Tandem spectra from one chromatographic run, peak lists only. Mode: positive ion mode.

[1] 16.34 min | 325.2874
# Ion m/z,rel. int.
147.1082,19
152.9562,17
162.8279,32
167.9120,20
170.9095,30
177.9064,22
210.8981,20
215.8130,17
223.1481,17
227.0365,17
229.8682,20
270.2728,17
279.0903,100
283.8624,16

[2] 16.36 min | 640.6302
# Ion m/z,rel. int.
119.0294,33
127.0867,20
133.0438,62
149.0384,19
171.1505,19
213.1991,28
241.2307,19
273.2564,18
295.2780,22
311.3099,100
312.3133,20
329.3216,51
330.3235,64
605.4307,18

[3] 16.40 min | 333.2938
# Ion m/z,rel. int.
112.9819,48
168.1304,50
182.9721,100
184.9606,47
195.9189,65
208.8325,86
217.8676,50
219.1466,46
234.8637,45
243.8419,46
254.8661,85
255.2295,71
256.1133,47
256.2304,45

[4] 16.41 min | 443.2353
# Ion m/z,rel. int.
211.1368,51
254.0925,48
310.1557,57
328.1677,100
329.3173,35
364.1899,59
398.2304,51
402.2009,43
405.1689,42
406.1393,46
406.1698,43
406.8098,36
423.1807,90
424.1731,36

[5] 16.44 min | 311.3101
# Ion m/z,rel. int.
166.8962,27
223.9332,25
224.8311,27
235.8324,28
239.9366,27
248.8311,39
250.8954,40
254.8639,100
255.8658,31
256.2597,79
258.8716,27
271.2596,31
277.2122,26
279.2296,86

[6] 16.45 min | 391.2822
# Ion m/z,rel. int.
129.0475,11
149.0173,100
167.0295,44
195.1189,38
224.0645,12
241.1758,17
250.8882,11
279.1575,14
311.1648,35
313.1653,27
316.8584,17
320.0338,11
329.1749,27
371.3119,11

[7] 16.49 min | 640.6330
# Ion m/z,rel. int.
119.0286,40
133.0452,22
135.0226,20
149.0401,41
157.1338,18
199.1832,21
255.2461,16
259.2394,15
311.3107,100
312.3150,34
329.3220,52
408.7360,13
508.3143,15
605.4304,14

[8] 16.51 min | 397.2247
# Ion m/z,rel. int.
141.9663,38
169.9978,100
208.8635,34
211.1400,73
218.8629,43
238.1021,36
251.0694,58
253.9963,57
256.2601,36
258.9880,35
281.2141,39
285.8450,48
313.1978,36
363.2278,40

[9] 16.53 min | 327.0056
# Ion m/z,rel. int.
174.9879,37
183.0967,39
242.7975,20
246.8578,30
260.8081,17
279.0907,60
280.0921,18
282.2742,26
285.2755,66
286.2793,22
289.1998,26
309.2905,17
311.3111,29
325.2898,100

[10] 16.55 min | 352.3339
# Ion m/z,rel. int.
113.9559,45
172.8563,100
189.1620,45
190.8679,44
199.9117,49
211.1847,49
218.8618,46
225.8372,46
227.1961,64
231.8522,46
256.2582,91
280.1294,64
311.0639,48
336.1964,48

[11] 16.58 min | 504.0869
# Ion m/z,rel. int.
205.9448,36
207.9422,44
213.9771,100
267.2637,43
308.2178,39
359.3162,37
382.7625,35
412.0929,36
427.0883,44
460.2281,37
463.0618,79
464.0633,79
464.2427,39
470.7897,40

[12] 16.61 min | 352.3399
# Ion m/z,rel. int.
121.0602,44
127.0869,57
169.1326,43
178.9738,48
189.1036,44
190.8675,41
203.1779,48
211.1396,66
217.9554,52
227.1964,100
227.8051,44
253.2294,45
280.1294,47
281.0909,44

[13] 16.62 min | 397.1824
# Ion m/z,rel. int.
141.9526,51
169.9981,19
184.0120,27
188.0085,22
195.1165,22
266.1646,33
308.1634,27
310.1568,100
311.1647,32
313.1646,46
329.1753,25
336.1711,25
338.1839,21
356.0635,25

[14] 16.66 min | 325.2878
# Ion m/z,rel. int.
123.0755,14
172.8559,29
177.9083,14
180.8384,14
190.9289,17
200.8644,26
201.0411,48
208.9404,14
235.8324,17
236.9557,16
242.7928,15
244.7913,22
279.0904,100
325.2913,15

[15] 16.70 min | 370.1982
# Ion m/z,rel. int.
115.9494,100
129.0487,41
147.9912,43
169.9969,37
174.9459,67
204.9578,48
234.8572,47
250.8361,37
251.9870,37
253.8202,45
266.1234,54
272.0052,40
285.0651,37
368.3851,43

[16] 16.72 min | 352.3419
# Ion m/z,rel. int.
113.0715,50
127.0875,53
157.9970,56
172.0150,54
204.1780,63
211.1417,95
217.9549,65
219.9803,57
227.1958,63
228.1956,54
267.0761,100
280.1308,78
281.1330,51
336.1925,72

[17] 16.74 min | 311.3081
# Ion m/z,rel. int.
219.2049,29
237.9861,26
254.2434,23
254.8658,56
255.8649,39
256.2596,100
267.8560,27
272.0342,32
275.1942,23
277.2128,42
279.2278,32
280.2296,28
295.2234,40
297.2374,24

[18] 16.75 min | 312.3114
# Ion m/z,rel. int.
171.9817,11
184.0137,11
212.1238,12
215.9316,12
249.8484,11
252.8720,13
254.8650,13
255.8655,16
256.2589,100
260.9584,11
261.2163,12
272.8748,28
279.2260,13
297.2409,11

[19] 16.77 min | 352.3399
# Ion m/z,rel. int.
121.0578,56
123.9899,38
125.0724,38
154.0659,59
183.0273,37
211.1421,46
212.0504,37
223.8425,37
227.1955,100
230.8430,43
256.2601,47
262.8505,43
264.0492,52
279.8317,41

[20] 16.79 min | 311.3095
# Ion m/z,rel. int.
179.9240,22
183.0948,25
205.1023,28
254.8664,53
255.8666,27
256.2599,100
268.2206,32
272.8745,72
274.0876,28
277.2138,25
277.8659,24
279.2299,40
292.2231,23
309.1298,35

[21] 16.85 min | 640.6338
# Ion m/z,rel. int.
133.0439,5
311.3122,11
312.3112,4
329.3217,18
330.3283,3
371.3148,3
372.3185,3
403.3392,5
507.3158,7
508.3193,3
605.4269,14
606.4307,5
607.4292,4
640.6332,100

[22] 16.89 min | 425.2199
# Ion m/z,rel. int.
211.1386,16
212.0458,18
266.1646,38
282.2762,26
310.1571,100
311.1597,17
336.1701,17
338.1881,44
339.1992,24
341.1974,27
346.1352,26
387.1599,27
405.1724,38
422.3836,18

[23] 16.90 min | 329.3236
# Ion m/z,rel. int.
115.9588,42
165.0851,39
218.8994,39
239.0528,37
243.0491,40
246.8571,45
262.8030,38
264.8708,64
269.8580,45
270.2773,100
270.8887,42
285.2775,45
312.0381,37
326.2959,40

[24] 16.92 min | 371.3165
# Ion m/z,rel. int.
174.9456,43
195.8268,35
202.9527,32
210.0022,30
232.8255,33
233.8733,40
244.0590,31
253.9932,100
264.0537,37
267.0640,39
303.7948,31
326.8076,31
341.2344,36
368.3895,51

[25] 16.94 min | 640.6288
# Ion m/z,rel. int.
149.0387,3
311.3109,16
312.3155,6
313.2896,3
329.3216,15
330.3250,3
331.3000,3
387.3126,5
405.3183,3
507.3165,7
508.3222,5
605.4290,12
606.4310,9
640.6326,100

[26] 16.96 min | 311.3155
# Ion m/z,rel. int.
169.9982,19
172.1287,19
186.9988,17
219.2043,22
222.1911,21
242.8718,18
243.8447,17
247.1636,22
254.8657,71
256.2600,100
272.8744,52
273.8724,21
279.2316,35
291.8061,18

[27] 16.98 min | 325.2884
# Ion m/z,rel. int.
174.9881,48
183.0961,21
208.9399,19
228.0393,16
237.1093,21
244.7903,17
265.2480,21
279.0923,30
280.0943,19
285.2748,100
286.2778,26
303.2856,17
311.3063,28
325.2884,91

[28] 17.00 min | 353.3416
# Ion m/z,rel. int.
127.0877,5
213.1996,5
227.2155,6
241.2295,6
255.2448,3
309.2946,8
310.2952,3
311.3103,100
312.3124,22
313.3118,3
329.3210,90
330.3237,21
331.3231,4
353.3409,14

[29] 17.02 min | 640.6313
# Ion m/z,rel. int.
133.0434,3
311.3112,8
312.3142,3
329.3210,16
330.3244,7
371.3149,10
388.3089,4
405.3239,5
507.3177,10
508.3177,5
605.4271,11
605.4702,2
606.4307,14
640.6328,100

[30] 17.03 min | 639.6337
# Ion m/z,rel. int.
133.0429,2
311.3103,10
312.3118,3
329.3208,6
371.3124,2
387.3065,2
389.3026,2
405.3177,2
507.3154,5
508.3152,2
605.4255,7
606.4296,3
623.4376,2
639.6299,100

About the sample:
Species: Aspergillus niger
MS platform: impact II
Study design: Aspergillus niger ATCC 1015 was grown in three different media (YPD, AF6 and EG:JM) to compare its metabolite profiles.
Medium: EG:JM
Strain: ATCC 1015
Dataset: Aspergillus niger ATCC 1015 in different media
